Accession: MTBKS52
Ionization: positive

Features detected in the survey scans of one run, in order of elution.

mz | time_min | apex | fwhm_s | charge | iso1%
667.593 | 16.97 | 2.5e1 | 5 | - | -
742.718 | 16.97 | 1.7e1 | 4 | - | -
514.525 | 16.97 | 1.4e1 | 3 | - | -
577.416 | 16.97 | 1.3e1 | 4 | - | -
733.560 | 16.98 | 2.3e1 | 4 | - | -
438.388 | 16.98 | 1.0e1 | 4 | - | -
603.571 | 16.99 | 3.6e1 | 3 | - | -
695.639 | 16.99 | 2.2e1 | 6 | - | -
679.699 | 16.99 | 2.2e1 | 7 | - | -
701.673 | 16.99 | 1.6e1 | 4 | - | -
658.620 | 17.00 | 4.4e1 | 4 | - | -
666.697 | 17.00 | 3.3e1 | 4 | - | -
601.547 | 17.00 | 3.2e1 | 22 | - | -
466.430 | 17.00 | 1.7e1 | 9 | - | -
193.163 | 17.01 | 3.3e1 | 3 | - | -
611.527 | 17.01 | 2.0e1 | 5 | - | -
361.336 | 17.01 | 1.4e1 | 3 | - | -
284.189 | 17.01 | 4.3e1 | 3 | - | -
559.495 | 17.01 | 2.7e1 | 6 | - | -
558.489 | 17.01 | 2.1e1 | 5 | - | -
628.586 | 17.02 | 4.2e1 | 4 | - | -
579.563 | 17.02 | 3.8e1 | 8 | - | -
445.318 | 17.02 | 3.5e1 | 7 | - | -
685.449 | 17.02 | 3.0e1 | 4 | - | -
627.560 | 17.02 | 2.8e1 | 7 | - | -
374.306 | 17.02 | 2.7e1 | 5 | - | -
313.338 | 17.02 | 2.6e1 | 3 | - | -
712.669 | 17.02 | 2.5e1 | 3 | - | -
703.577 | 17.02 | 2.3e1 | 6 | - | -
958.570 | 17.02 | 2.1e1 | 3 | - | -
102.092 | 17.02 | 2.1e1 | 4 | - | -
677.494 | 17.02 | 1.9e1 | 4 | - | -
590.567 | 17.03 | 5.5e1 | 4 | - | -
357.269 | 17.03 | 3.9e1 | 11 | - | -
512.525 | 17.03 | 3.7e1 | 23 | - | -
672.632 | 17.03 | 3.7e1 | 6 | - | -
893.496 | 17.03 | 3.5e1 | 4 | - | -
587.524 | 17.03 | 3.4e1 | 5 | - | -
510.502 | 17.03 | 3.1e1 | 8 | - | -
684.649 | 17.03 | 2.8e1 | 4 | - | -
506.465 | 17.03 | 2.0e1 | 7 | - | -
111.020 | 17.03 | 1.3e1 | 14 | - | -
497.489 | 17.03 | 1.1e1 | 3 | - | -
562.537 | 17.04 | 5.4e1 | 9 | - | -
524.526 | 17.04 | 3.4e1 | 3 | - | -
686.663 | 17.04 | 3.3e1 | 3 | - | -
680.720 | 17.04 | 3.2e1 | 7 | - | -
934.522 | 17.04 | 2.9e1 | 6 | - | -
546.508 | 17.04 | 2.9e1 | 10 | - | -
956.631 | 17.04 | 2.6e1 | 5 | - | -
273.175 | 17.04 | 2.5e1 | 4 | - | -
729.700 | 17.04 | 1.5e1 | 3 | - | -
647.629 | 17.05 | 5.2e1 | 7 | - | -
567.571 | 17.05 | 5.0e1 | 4 | - | -
933.536 | 17.05 | 4.8e1 | 8 | - | -
702.684 | 17.05 | 4.7e1 | 13 | - | -
574.541 | 17.05 | 4.5e1 | 7 | - | -
615.566 | 17.05 | 4.1e1 | 6 | - | -
637.638 | 17.05 | 4.1e1 | 10 | - | -
724.704 | 17.05 | 3.2e1 | 6 | - | -
313.242 | 17.05 | 2.9e1 | 5 | - | -
681.604 | 17.05 | 2.6e1 | 4 | - | -
549.520 | 17.05 | 2.5e1 | 7 | - | -
584.613 | 17.05 | 2.4e1 | 14 | - | -
507.480 | 17.05 | 2.0e1 | 4 | - | -
484.382 | 17.05 | 1.6e1 | 4 | - | -
644.612 | 17.06 | 5.5e1 | 12 | - | -
714.660 | 17.06 | 5.1e1 | 7 | - | -
642.601 | 17.06 | 4.3e1 | 9 | - | -
586.527 | 17.06 | 4.3e1 | 7 | - | -
853.473 | 17.06 | 3.4e1 | 6 | - | -
643.606 | 17.06 | 3.0e1 | 6 | - | -
685.658 | 17.06 | 2.0e1 | 4 | - | -
658.631 | 17.06 | 4.9e1 | 6 | - | -
575.531 | 17.06 | 4.6e1 | 9 | - | -
961.597 | 17.06 | 4.3e1 | 8 | - | -
683.633 | 17.06 | 4.1e1 | 9 | - | -
671.632 | 17.06 | 3.8e1 | 6 | - | -
695.703 | 17.06 | 3.1e1 | 3 | - | -
955.608 | 17.06 | 3.1e1 | 5 | - | -
518.479 | 17.06 | 2.3e1 | 6 | - | -
710.693 | 17.06 | 2.3e1 | 4 | - | -
598.619 | 17.06 | 2.2e1 | 5 | - | -
975.568 | 17.06 | 2.0e1 | 8 | - | -
589.546 | 17.07 | 5.5e1 | 5 | - | -
591.564 | 17.07 | 4.7e1 | 28 | - | -
583.592 | 17.07 | 4.4e1 | 5 | - | -
668.631 | 17.07 | 4.4e1 | 4 | - | -
520.487 | 17.07 | 3.0e1 | 14 | - | -
556.474 | 17.07 | 2.2e1 | 4 | - | -
512.418 | 17.07 | 2.0e1 | 7 | - | -
544.470 | 17.07 | 1.9e1 | 5 | - | -
575.427 | 17.07 | 1.6e1 | 3 | - | -
579.571 | 17.08 | 4.8e1 | 7 | - | -
704.704 | 17.08 | 4.2e1 | 11 | - | -
657.598 | 17.08 | 4.0e1 | 9 | - | -
512.516 | 17.08 | 3.4e1 | 9 | - | -
525.513 | 17.08 | 3.2e1 | 6 | - | -
496.478 | 17.08 | 3.0e1 | 8 | - | -
723.686 | 17.08 | 2.8e1 | 5 | - | -
217.110 | 17.08 | 2.7e1 | 5 | - | -
473.356 | 17.08 | 2.5e1 | 4 | - | -
731.698 | 17.08 | 2.4e1 | 5 | - | -
623.631 | 17.09 | 4.9e1 | 14 | - | -
657.612 | 17.09 | 4.5e1 | 10 | - | -
573.509 | 17.09 | 4.3e1 | 3 | - | -
681.630 | 17.09 | 3.4e1 | 4 | - | -
535.500 | 17.09 | 3.2e1 | 9 | - | -
559.506 | 17.09 | 2.9e1 | 10 | - | -
585.525 | 17.09 | 2.8e1 | 3 | - | -
527.541 | 17.09 | 2.7e1 | 4 | - | -
158.968 | 17.09 | 1.4e1 | 4 | - | -
548.519 | 17.10 | 5.2e1 | 30 | - | -
554.573 | 17.10 | 5.0e1 | 15 | 1 | 47
705.522 | 17.10 | 3.7e1 | 6 | - | -
569.578 | 17.10 | 3.4e1 | 4 | - | -
508.489 | 17.10 | 3.2e1 | 20 | - | -
740.703 | 17.10 | 3.0e1 | 7 | - | -
736.732 | 17.10 | 3.0e1 | 4 | - | -
355.288 | 17.10 | 2.6e1 | 4 | - | -
543.457 | 17.10 | 2.6e1 | 4 | - | -
711.630 | 17.10 | 2.2e1 | 4 | - | -
631.597 | 17.11 | 5.1e1 | 8 | - | -
669.627 | 17.11 | 3.5e1 | 7 | - | -
641.584 | 17.11 | 3.5e1 | 11 | - | -
429.317 | 17.11 | 3.2e1 | 14 | - | -
667.704 | 17.11 | 1.5e1 | 2 | - | -
603.555 | 17.12 | 4.6e1 | 7 | - | -
597.619 | 17.12 | 3.6e1 | 21 | - | -
494.473 | 17.12 | 2.4e1 | 9 | - | -
393.310 | 17.12 | 2.3e1 | 6 | - | -
556.599 | 17.12 | 2.0e1 | 6 | - | -
569.470 | 17.12 | 1.8e1 | 5 | - | -
570.593 | 17.12 | 3.7e1 | 11 | - | -
667.588 | 17.12 | 2.8e1 | 9 | - | -
420.333 | 17.12 | 2.0e1 | 4 | - | -
549.514 | 17.13 | 4.1e1 | 6 | - | -
626.664 | 17.13 | 4.0e1 | 4 | - | -
419.322 | 17.13 | 3.8e1 | 6 | - | -
391.290 | 17.13 | 3.8e1 | 6 | - | -
146.986 | 17.13 | 3.8e1 | 9 | - | -
696.664 | 17.13 | 3.7e1 | 10 | - | -
571.491 | 17.13 | 2.8e1 | 6 | - | -
273.177 | 17.13 | 2.4e1 | 3 | - | -
528.548 | 17.13 | 2.3e1 | 5 | - | -
639.551 | 17.13 | 2.2e1 | 9 | - | -
553.552 | 17.14 | 4.4e1 | 24 | - | -
701.646 | 17.14 | 3.3e1 | 5 | - | -
498.500 | 17.14 | 2.8e1 | 7 | - | -
569.596 | 17.14 | 2.4e1 | 5 | - | -
413.277 | 17.15 | 4.3e1 | 3 | - | -
539.536 | 17.15 | 3.4e1 | 17 | - | -
558.505 | 17.15 | 2.8e1 | 6 | - | -
103.961 | 17.15 | 2.5e1 | 8 | - | -
473.359 | 17.15 | 2.5e1 | 6 | - | -
713.665 | 17.15 | 2.5e1 | 7 | - | -
701.414 | 17.16 | 5.5e1 | 5 | - | -
670.634 | 17.16 | 5.3e1 | 8 | - | -
647.635 | 17.16 | 5.1e1 | 4 | - | -
659.627 | 17.16 | 4.5e1 | 9 | - | -
737.562 | 17.16 | 3.8e1 | 3 | - | -
445.325 | 17.16 | 3.2e1 | 7 | - | -
506.471 | 17.16 | 2.4e1 | 5 | - | -
371.284 | 17.16 | 2.2e1 | 14 | - | -
511.504 | 17.16 | 2.0e1 | 4 | - | -
105.957 | 17.16 | 1.5e1 | 4 | - | -
844.657 | 17.17 | 4.2e1 | 4 | - | -
401.297 | 17.17 | 4.1e1 | 5 | - | -
641.569 | 17.17 | 3.4e1 | 5 | - | -
707.509 | 17.17 | 3.2e1 | 11 | - | -
495.460 | 17.17 | 1.8e1 | 8 | - | -
124.089 | 17.17 | 1.2e1 | 4 | - | -
613.551 | 17.17 | 3.9e1 | 3 | - | -
731.506 | 17.17 | 3.5e1 | 4 | - | -
541.550 | 17.17 | 2.5e1 | 3 | - | -
273.172 | 17.17 | 2.4e1 | 5 | - | -
697.667 | 17.17 | 2.4e1 | 5 | - | -
528.426 | 17.17 | 2.4e1 | 5 | - | -
410.353 | 17.17 | 1.7e1 | 7 | - | -
761.575 | 17.17 | 1.7e1 | 3 | - | -
481.451 | 17.17 | 1.5e1 | 4 | - | -
718.711 | 17.18 | 5.0e1 | 7 | - | -
716.690 | 17.18 | 4.3e1 | 5 | - | -
572.512 | 17.18 | 4.2e1 | 4 | - | -
677.679 | 17.18 | 3.6e1 | 4 | - | -
845.670 | 17.18 | 2.7e1 | 6 | - | -
754.742 | 17.18 | 2.3e1 | 7 | - | -
583.483 | 17.18 | 1.9e1 | 5 | - | -
757.731 | 17.18 | 1.6e1 | 3 | - | -
399.313 | 17.19 | 3.7e1 | 4 | - | -
385.307 | 17.19 | 3.2e1 | 5 | - | -
525.524 | 17.19 | 3.2e1 | 10 | - | -
331.216 | 17.19 | 1.5e1 | 3 | - | -
401.293 | 17.20 | 5.2e1 | 17 | - | -
586.530 | 17.20 | 4.5e1 | 5 | - | -
531.401 | 17.20 | 3.8e1 | 6 | - | -
546.503 | 17.20 | 3.7e1 | 14 | - | -
385.298 | 17.20 | 3.5e1 | 23 | - | -
726.686 | 17.20 | 2.6e1 | 7 | - | -
265.971 | 17.20 | 2.6e1 | 11 | - | -
149.029 | 17.20 | 1.4e1 | 4 | - | -
470.470 | 17.20 | 1.3e1 | 5 | - | -
672.642 | 17.21 | 4.9e1 | 7 | - | -
637.653 | 17.21 | 4.9e1 | 6 | - | -
534.503 | 17.21 | 4.3e1 | 23 | - | -
670.623 | 17.21 | 4.2e1 | 14 | - | -
675.665 | 17.21 | 4.1e1 | 5 | - | -
443.339 | 17.21 | 3.8e1 | 37 | - | -
584.619 | 17.21 | 3.4e1 | 6 | - | -
710.716 | 17.21 | 3.3e1 | 4 | - | -
717.701 | 17.21 | 3.0e1 | 7 | - | -
421.334 | 17.21 | 2.8e1 | 16 | - | -
503.431 | 17.21 | 1.9e1 | 3 | - | -
697.531 | 17.21 | 1.8e1 | 5 | - | -
763.757 | 17.21 | 1.4e1 | 4 | - | -
630.599 | 17.22 | 5.5e1 | 3 | - | -
549.510 | 17.22 | 4.2e1 | 5 | - | -
217.112 | 17.22 | 3.3e1 | 6 | - | -
698.226 | 17.22 | 2.2e1 | 10 | - | -
322.296 | 17.22 | 1.5e1 | 5 | - | -
631.595 | 17.23 | 5.0e1 | 5 | - | -
441.316 | 17.23 | 4.7e1 | 9 | - | -
700.656 | 17.23 | 4.3e1 | 4 | - | -
575.537 | 17.23 | 4.1e1 | 3 | - | -
561.520 | 17.23 | 4.1e1 | 7 | - | -
585.518 | 17.23 | 3.5e1 | 6 | - | -
520.495 | 17.23 | 3.0e1 | 7 | - | -
721.513 | 17.23 | 2.7e1 | 4 | - | -
102.093 | 17.23 | 2.6e1 | 8 | - | -
533.484 | 17.23 | 2.4e1 | 5 | - | -
530.466 | 17.23 | 1.8e1 | 7 | - | -
628.586 | 17.23 | 5.3e1 | 5 | - | -
487.370 | 17.23 | 4.0e1 | 8 | - | -
575.409 | 17.23 | 2.4e1 | 5 | - | -
705.675 | 17.24 | 4.3e1 | 7 | - | -
642.586 | 17.24 | 4.2e1 | 6 | - | -
587.528 | 17.24 | 4.2e1 | 3 | - | -
441.303 | 17.24 | 4.2e1 | 8 | - | -
685.646 | 17.24 | 4.1e1 | 3 | - | -
687.659 | 17.24 | 4.1e1 | 9 | - | -
413.274 | 17.24 | 3.9e1 | 6 | - | -
716.715 | 17.24 | 3.0e1 | 5 | - | -
509.491 | 17.24 | 2.6e1 | 4 | - | -
772.709 | 17.24 | 2.3e1 | 5 | - | -
541.561 | 17.24 | 2.1e1 | 12 | - | -
599.646 | 17.24 | 1.0e1 | 3 | - | -
747.554 | 17.25 | 5.4e1 | 3 | - | -
656.606 | 17.25 | 4.8e1 | 10 | - | -
519.469 | 17.25 | 3.1e1 | 8 | - | -
557.480 | 17.25 | 3.0e1 | 7 | - | -
498.499 | 17.25 | 2.9e1 | 4 | - | -
410.359 | 17.25 | 2.0e1 | 3 | - | -
149.938 | 17.25 | 1.0e1 | 4 | - | -
686.652 | 17.26 | 5.2e1 | 14 | - | -
577.547 | 17.26 | 5.0e1 | 8 | - | -
601.546 | 17.26 | 4.4e1 | 7 | - | -
510.507 | 17.26 | 3.9e1 | 11 | - | -
713.678 | 17.26 | 2.4e1 | 7 | - | -
542.568 | 17.26 | 2.3e1 | 11 | - | -
112.088 | 17.26 | 2.0e1 | 27 | - | -
451.404 | 17.26 | 1.3e1 | 4 | - | -
645.614 | 17.27 | 5.1e1 | 18 | - | -
639.670 | 17.27 | 3.5e1 | 10 | - | -
571.490 | 17.27 | 3.1e1 | 5 | - | -
758.683 | 17.27 | 3.0e1 | 6 | - | -
559.496 | 17.27 | 2.9e1 | 4 | - | -
415.313 | 17.27 | 2.6e1 | 4 | - | -
429.317 | 17.27 | 2.6e1 | 5 | - | -
611.542 | 17.27 | 2.3e1 | 5 | - | -
226.958 | 17.27 | 1.7e1 | 7 | - | -
666.678 | 17.28 | 5.3e1 | 6 | - | -
146.987 | 17.28 | 4.1e1 | 13 | - | -
512.519 | 17.28 | 3.4e1 | 4 | - | -
740.706 | 17.28 | 2.8e1 | 6 | - | -
507.463 | 17.28 | 2.2e1 | 9 | - | -
574.532 | 17.28 | 5.2e1 | 10 | - | -
628.577 | 17.28 | 4.4e1 | 9 | - | -
673.635 | 17.28 | 4.3e1 | 7 | - | -
102.130 | 17.28 | 3.0e1 | 47 | - | -
523.499 | 17.28 | 2.9e1 | 3 | - | -
653.568 | 17.28 | 2.6e1 | 7 | - | -
526.432 | 17.28 | 2.3e1 | 5 | - | -
331.215 | 17.28 | 1.8e1 | 4 | - | -
442.308 | 17.28 | 1.6e1 | 4 | - | -
261.140 | 17.28 | 1.2e1 | 4 | - | -
565.553 | 17.29 | 5.4e1 | 17 | - | -
554.570 | 17.29 | 5.3e1 | 5 | - | -
591.571 | 17.29 | 5.1e1 | 13 | - | -
684.639 | 17.29 | 4.8e1 | 17 | - | -
698.661 | 17.29 | 4.3e1 | 4 | - | -
584.616 | 17.29 | 3.0e1 | 5 | - | -
507.481 | 17.29 | 2.1e1 | 5 | - | -
736.537 | 17.29 | 1.5e1 | 3 | - | -
567.457 | 17.29 | 1.3e1 | 6 | - | -
406.332 | 17.30 | 3.6e1 | 6 | - | -
545.481 | 17.30 | 2.8e1 | 13 | - | -
273.176 | 17.30 | 2.4e1 | 10 | - | -
393.312 | 17.30 | 1.7e1 | 5 | - | -
250.186 | 17.30 | 1.6e1 | 4 | - | -
466.433 | 17.30 | 1.5e1 | 5 | - | -
147.940 | 17.30 | 1.4e1 | 6 | - | -
710.680 | 17.31 | 4.4e1 | 3 | - | -
651.662 | 17.31 | 4.3e1 | 5 | - | -
533.494 | 17.31 | 3.2e1 | 5 | - | -
742.701 | 17.31 | 2.5e1 | 6 | - | -
486.515 | 17.31 | 1.5e1 | 4 | - | -
581.586 | 17.32 | 4.6e1 | 4 | - | -
629.586 | 17.32 | 4.3e1 | 4 | - | -
506.478 | 17.32 | 2.9e1 | 13 | - | -
664.459 | 17.32 | 2.9e1 | 4 | - | -
558.501 | 17.32 | 2.7e1 | 6 | - | -
577.398 | 17.32 | 2.3e1 | 9 | - | -
485.389 | 17.32 | 1.5e1 | 3 | - | -
738.599 | 17.32 | 1.3e1 | 5 | - | -
512.421 | 17.32 | 1.1e1 | 4 | - | -
551.534 | 17.33 | 4.6e1 | 20 | - | -
556.579 | 17.33 | 3.3e1 | 4 | - | -
532.476 | 17.33 | 3.0e1 | 6 | - | -
496.483 | 17.33 | 2.8e1 | 10 | - | -
355.293 | 17.33 | 1.9e1 | 4 | - | -
438.394 | 17.33 | 1.8e1 | 5 | - | -
795.551 | 17.33 | 1.0e1 | 5 | - | -
549.514 | 17.34 | 3.8e1 | 4 | - | -
544.486 | 17.34 | 2.2e1 | 4 | - | -
591.563 | 17.34 | 5.4e1 | 4 | - | -
637.634 | 17.34 | 5.2e1 | 7 | - | -
657.606 | 17.34 | 4.1e1 | 9 | - | -
385.302 | 17.34 | 3.3e1 | 4 | - | -
695.510 | 17.34 | 3.3e1 | 4 | - | -
585.509 | 17.34 | 3.2e1 | 5 | - | -
265.972 | 17.34 | 2.8e1 | 3 | - | -
752.521 | 17.34 | 2.2e1 | 5 | - | -
410.362 | 17.34 | 1.3e1 | 5 | - | -
697.649 | 17.35 | 3.6e1 | 6 | - | -
510.501 | 17.35 | 3.4e1 | 10 | - | -
598.518 | 17.35 | 2.7e1 | 5 | - | -
518.464 | 17.35 | 2.3e1 | 7 | - | -
703.696 | 17.35 | 2.2e1 | 5 | - | -
495.470 | 17.35 | 2.0e1 | 6 | - | -
663.653 | 17.36 | 5.2e1 | 8 | - | -
672.651 | 17.36 | 4.6e1 | 6 | - | -
560.524 | 17.36 | 4.3e1 | 11 | - | -
654.605 | 17.36 | 3.9e1 | 5 | - | -
716.697 | 17.36 | 3.2e1 | 5 | - | -
611.538 | 17.36 | 2.7e1 | 4 | - | -
625.665 | 17.36 | 2.5e1 | 4 | - | -
696.670 | 17.37 | 4.8e1 | 4 | - | -
586.530 | 17.37 | 4.5e1 | 8 | - | -
577.550 | 17.37 | 4.5e1 | 7 | - | -
600.542 | 17.37 | 3.8e1 | 7 | - | -
711.682 | 17.37 | 2.8e1 | 6 | - | -
643.587 | 17.38 | 5.2e1 | 12 | - | -
651.650 | 17.38 | 5.1e1 | 6 | - | -
638.659 | 17.38 | 4.9e1 | 3 | - | -
694.695 | 17.38 | 4.7e1 | 8 | - | -
615.552 | 17.38 | 4.5e1 | 4 | - | -
561.516 | 17.38 | 3.9e1 | 5 | - | -
614.570 | 17.38 | 3.4e1 | 4 | - | -
598.532 | 17.38 | 3.0e1 | 4 | - | -
498.508 | 17.38 | 2.6e1 | 5 | - | -
158.969 | 17.38 | 1.9e1 | 10 | - | -
684.632 | 17.39 | 4.8e1 | 4 | 1 | 66
526.532 | 17.39 | 4.1e1 | 5 | - | -
573.512 | 17.39 | 3.7e1 | 10 | - | -
683.624 | 17.39 | 2.9e1 | 3 | - | -
569.592 | 17.39 | 2.9e1 | 9 | - | -
738.676 | 17.39 | 2.6e1 | 4 | - | -
459.329 | 17.39 | 1.9e1 | 3 | - | -
561.397 | 17.39 | 1.2e1 | 3 | - | -
668.626 | 17.39 | 5.5e1 | 9 | - | -
658.633 | 17.39 | 5.1e1 | 7 | - | -
642.594 | 17.39 | 4.7e1 | 5 | - | -
655.595 | 17.39 | 3.7e1 | 7 | - | -
313.239 | 17.39 | 3.2e1 | 14 | - | -
445.312 | 17.39 | 2.8e1 | 6 | - | -
493.455 | 17.39 | 2.8e1 | 5 | - | -
391.283 | 17.39 | 2.2e1 | 4 | - | -
519.474 | 17.39 | 2.1e1 | 10 | - | -
112.087 | 17.39 | 2.1e1 | 4 | - | -
527.548 | 17.39 | 2.0e1 | 7 | - | -
595.478 | 17.39 | 1.7e1 | 4 | - | -
688.670 | 17.40 | 5.3e1 | 5 | 1 | 62
129.991 | 17.40 | 2.8e1 | 28 | - | -
583.611 | 17.40 | 2.5e1 | 5 | - | -
261.140 | 17.40 | 2.3e1 | 8 | - | -
556.469 | 17.40 | 2.2e1 | 3 | - | -
761.715 | 17.40 | 2.0e1 | 5 | - | -
327.258 | 17.40 | 1.9e1 | 5 | - | -
503.428 | 17.40 | 1.6e1 | 4 | - | -
616.586 | 17.41 | 5.4e1 | 5 | - | -
661.649 | 17.41 | 4.8e1 | 13 | - | -
539.537 | 17.41 | 3.6e1 | 14 | - | -
724.688 | 17.41 | 3.4e1 | 5 | - | -
452.401 | 17.41 | 1.5e1 | 5 | - | -
149.933 | 17.41 | 1.4e1 | 6 | - | -
105.956 | 17.41 | 1.1e1 | 7 | - | -
640.592 | 17.42 | 4.7e1 | 8 | - | -
103.958 | 17.42 | 2.7e1 | 20 | - | -
770.687 | 17.42 | 2.4e1 | 5 | - | -
226.957 | 17.42 | 1.6e1 | 4 | - | -
